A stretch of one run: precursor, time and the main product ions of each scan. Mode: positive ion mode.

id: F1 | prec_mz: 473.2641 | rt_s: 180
#Product m/z	norm. int. (%)
59.0633	19
116.9706	2
134.9826	1
195.0362	10
217.0222	1
232.9817	2
237.0840	4
279.0925	8
353.0185	1
377.0898	1
385.1611	2
390.9605	1
393.2130	1
412.9753	1
413.2622	1
413.3110	1
438.2925	1
473.2639	100
END

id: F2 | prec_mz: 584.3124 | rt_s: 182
#Product m/z	norm. int. (%)
107.0502	2
131.0859	3
159.0805	21
175.0172	3
231.0766	7
253.1195	2
299.1387	2
371.2280	4
483.1944	13
539.2548	92
567.4510	3
584.3145	100
END

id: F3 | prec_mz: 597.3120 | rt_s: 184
#Product m/z	norm. int. (%)
59.0625	11
195.0332	1
403.3599	3
404.3558	1
455.1368	5
479.3458	1
537.2802	5
544.4791	1
555.2901	1
562.4860	1
562.5054	2
579.5150	1
580.4939	1
595.3828	1
597.3093	100
END

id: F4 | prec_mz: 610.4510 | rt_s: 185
#Product m/z	norm. int. (%)
141.0196	2
151.0750	39
175.0758	4
417.3727	100
441.3742	5
482.3781	14
513.3889	3
521.3615	2
539.3695	2
557.3843	29
593.3976	7
END

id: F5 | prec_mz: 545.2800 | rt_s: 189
#Product m/z	norm. int. (%)
131.0240	2
165.0327	6
183.0401	17
229.0031	35
379.1071	10
435.1689	100
545.2783	44
END

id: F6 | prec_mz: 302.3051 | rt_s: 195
#Product m/z	norm. int. (%)
57.0726	3
59.0645	3
113.0628	5
125.0962	2
163.0805	8
267.1946	5
267.2108	5
285.1986	6
285.2455	7
285.2934	17
302.3027	100
END

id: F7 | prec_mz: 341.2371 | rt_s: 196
#Product m/z	norm. int. (%)
59.0631	5
99.0099	6
165.0645	8
233.0272	2
296.2993	3
323.1856	8
323.2249	100
341.2385	39
END

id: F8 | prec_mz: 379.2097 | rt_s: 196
#Product m/z	norm. int. (%)
55.0556	3
67.0535	4
76.0415	6
123.0800	2
149.0247	16
149.1290	8
249.0772	3
249.0933	10
251.2038	14
269.2182	18
326.2351	100
338.2024	12
344.2258	12
344.2512	8
362.2553	15
362.3148	17
END

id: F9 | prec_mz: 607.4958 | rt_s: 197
#Product m/z	norm. int. (%)
219.1691	3
219.1791	4
323.2247	100
341.2348	34
359.2473	3
431.3941	3
547.2347	9
549.3431	9
589.4500	2
607.4966	83
END

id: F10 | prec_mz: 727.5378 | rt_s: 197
#Product m/z	norm. int. (%)
309.2107	14
323.2268	18
327.2176	7
341.2370	9
383.2535	22
443.2717	17
461.2788	2
607.4978	25
625.5065	5
667.5199	100
685.5372	3
727.5433	10
END

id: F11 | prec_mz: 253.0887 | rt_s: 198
#Product m/z	norm. int. (%)
59.0624	35
88.9390	2
114.9543	2
116.9683	59
134.9776	5
152.9866	3
195.0367	100
236.1725	3
253.0905	12
END

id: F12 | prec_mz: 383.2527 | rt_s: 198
#Product m/z	norm. int. (%)
323.2251	100
341.2354	32
359.2412	2
383.2528	45
END

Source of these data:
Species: Homo sapiens
Sample: treatment: before aromatase inhibitor therapy; clinical group: no significant arthralgia, stayed on therapy; method: positive mode; time: baseline; material: serum
Data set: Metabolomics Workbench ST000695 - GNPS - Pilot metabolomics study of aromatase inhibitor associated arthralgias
